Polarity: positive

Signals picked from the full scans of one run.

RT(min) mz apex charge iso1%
15.60 788.511 4.8e1 - -
15.60 229.140 4.2e1 - -
15.61 790.485 7.0e1 - -
15.61 623.292 6.7e1 - -
15.61 672.419 4.9e1 - -
15.61 489.345 4.5e1 - -
15.61 401.286 4.1e1 - -
15.62 755.433 7.8e1 - -
15.62 675.442 5.4e1 - -
15.62 818.522 5.4e1 - -
15.62 596.481 5.3e1 - -
15.62 335.258 4.9e1 - -
15.62 687.263 3.6e1 - -
15.63 732.460 7.1e1 - -
15.63 784.591 5.5e1 - -
15.63 807.491 5.3e1 - -
15.63 720.434 4.4e1 - -
15.63 311.259 3.8e1 - -
15.64 768.548 1.7e2 - -
15.64 108.909 7.2e1 - -
15.64 724.490 7.2e1 - -
15.64 725.430 7.1e1 - -
15.64 365.318 3.9e1 - -
15.64 383.328 1.1e2 - -
15.64 817.497 7.0e1 - -
15.64 471.253 6.3e1 - -
15.64 732.444 6.0e1 - -
15.64 722.454 5.9e1 - -
15.64 885.491 5.5e1 - -
15.64 664.388 3.8e1 - -
15.65 731.452 1.4e2 - -
15.65 807.510 5.0e1 - -
15.65 433.290 4.3e1 - -
15.65 243.881 4.2e1 - -
15.66 798.541 1.6e2 - -
15.66 693.423 5.9e1 - -
15.66 598.493 5.2e1 - -
15.66 375.287 4.5e1 - -
15.66 883.462 3.7e1 - -
15.67 819.480 8.4e1 - -
15.67 611.457 7.1e1 - -
15.67 767.471 6.6e1 - -
15.67 728.465 6.2e1 - -
15.67 820.494 5.9e1 - -
15.67 741.419 4.9e1 - -
15.67 754.512 3.7e1 - -
15.68 727.447 8.6e1 - -
15.68 726.494 8.6e1 - -
15.68 762.501 6.5e1 - -
15.68 657.302 5.6e1 - -
15.68 763.494 5.3e1 - -
15.68 672.285 4.2e1 - -
15.68 491.377 3.6e1 - -
15.69 639.302 1.0e2 - -
15.69 282.281 4.5e1 - -
15.69 636.291 4.2e1 - -
15.70 733.457 7.0e1 - -
15.70 672.295 3.8e1 - -
15.70 737.465 3.8e1 - -
15.70 617.455 1.1e2 - -
15.70 817.513 7.1e1 - -
15.70 631.407 5.4e1 - -
15.70 821.490 5.2e1 - -
15.70 672.429 4.3e1 - -
15.71 715.485 5.2e1 - -
15.71 649.422 4.2e1 - -
15.72 740.516 5.5e1 - -
15.72 739.437 4.5e1 - -
15.72 993.578 3.7e1 - -
15.73 795.567 1.2e2 - -
15.73 612.477 1.1e2 - -
15.73 774.522 8.6e1 - -
15.73 765.473 7.1e1 - -
15.73 740.528 5.5e1 - -
15.73 797.545 5.4e1 - -
15.73 102.074 4.0e1 - -
15.73 584.271 3.7e1 - -
15.73 700.457 3.7e1 - -
15.73 991.545 3.6e1 - -
15.74 975.576 9.4e1 1 58
15.74 609.414 6.6e1 - -
15.74 970.606 5.5e1 1 63
15.74 633.413 4.9e1 - -
15.75 409.385 5.9e1 - -
15.75 809.537 4.8e1 - -
15.75 715.198 3.7e1 - -
15.75 729.457 1.4e2 - -
15.75 583.433 8.7e1 - -
15.75 719.406 8.2e1 - -
15.75 282.277 5.5e1 - -
15.75 573.479 5.2e1 - -
15.75 471.245 4.7e1 - -
15.76 784.551 8.3e1 - -
15.76 977.583 5.4e1 - -
15.77 570.507 1.2e2 - -
15.77 578.275 6.4e1 - -
15.77 721.449 5.4e1 - -
15.77 703.420 5.4e1 - -
15.77 596.473 5.0e1 - -
15.77 427.383 4.9e1 - -
15.77 812.549 4.3e1 - -
15.78 620.267 1.4e2 - -
15.78 622.280 1.3e2 - -
15.78 607.302 7.6e1 - -
15.78 679.376 5.6e1 - -
15.78 697.387 4.6e1 - -
15.78 810.557 4.4e1 - -
15.78 614.470 4.2e1 - -
15.79 803.473 1.7e2 - -
15.79 571.488 1.4e2 - -
15.79 781.525 8.8e1 - -
15.79 691.426 6.9e1 - -
15.79 746.469 5.8e1 - -
15.79 812.527 5.8e1 - -
15.79 708.464 5.1e1 - -
15.79 188.959 3.9e1 - -
15.79 702.491 3.8e1 - -
15.79 497.426 3.6e1 - -
15.80 743.445 1.2e2 - -
15.80 789.509 1.1e2 1 47
15.80 108.907 8.6e1 - -
15.80 577.282 8.6e1 - -
15.80 705.444 6.1e1 - -
15.81 755.474 7.4e1 - -
15.81 811.505 6.2e1 - -
15.81 806.533 5.4e1 - -
15.81 311.255 3.9e1 - -
15.81 190.957 3.7e1 - -
15.81 804.478 1.1e2 - -
15.81 707.454 9.6e1 - -
15.81 757.410 9.2e1 - -
15.81 738.527 8.9e1 - -
15.81 627.464 8.8e1 - -
15.81 754.502 8.1e1 - -
15.81 852.573 6.8e1 - -
15.81 649.404 6.4e1 - -
15.81 848.514 5.5e1 - -
15.81 177.054 4.7e1 - -
15.81 728.467 4.6e1 - -
15.81 791.538 4.5e1 - -
15.82 609.439 1.3e2 1 36
15.82 771.504 1.1e2 1 62
15.82 595.478 9.2e1 - -
15.82 723.401 7.4e1 - -
15.82 673.423 6.8e1 - -
15.82 852.585 6.5e1 - -
15.82 744.452 5.8e1 - -
15.82 589.479 5.2e1 1 49
15.82 628.458 5.1e1 - -
15.82 720.433 4.8e1 - -
15.82 637.284 4.7e1 - -
15.82 821.471 4.2e1 - -
15.83 803.463 1.6e2 - -
15.83 798.503 1.4e2 - -
15.83 781.514 1.0e2 - -
15.83 832.513 8.6e1 - -
15.83 759.425 8.4e1 - -
15.83 752.459 7.5e1 - -
15.83 819.451 6.8e1 - -
15.83 792.502 6.5e1 - -
15.83 714.465 6.5e1 - -
15.83 837.469 5.0e1 - -
15.83 969.588 4.6e1 - -
15.83 834.543 4.5e1 - -
15.84 763.452 1.3e2 1 46
15.84 724.482 7.8e1 - -
15.84 600.412 7.5e1 - -
15.84 731.460 7.2e1 - -
15.84 760.463 6.5e1 - -
15.84 383.257 4.9e1 - -
15.84 629.475 4.3e1 - -
15.84 762.499 3.8e1 - -
15.84 690.443 3.8e1 - -
15.85 617.424 1.1e2 - -
15.85 599.420 8.2e1 - -
15.85 649.412 6.3e1 - -
15.86 601.429 9.0e1 - -
15.86 802.474 7.3e1 - -
15.86 721.436 7.1e1 - -
15.86 596.479 5.4e1 - -
15.86 632.398 4.3e1 - -
15.86 780.531 1.5e2 - -
15.86 738.537 1.2e2 - -
15.86 801.461 1.1e2 - -
15.86 740.534 6.1e1 - -
15.86 311.253 4.3e1 - -
15.86 229.140 4.2e1 - -
15.87 828.500 1.6e2 - -
15.87 625.456 5.8e1 - -
15.87 282.281 4.1e1 - -
15.88 843.485 7.3e1 - -
15.88 739.552 6.2e1 - -
15.88 726.498 6.0e1 - -
15.88 709.486 3.9e1 - -
15.89 583.434 1.4e2 1 45
15.89 554.513 1.1e2 - -
15.89 953.563 5.4e1 - -
15.89 798.525 4.9e1 - -
15.89 727.485 3.9e1 - -
15.90 717.563 9.5e1 - -
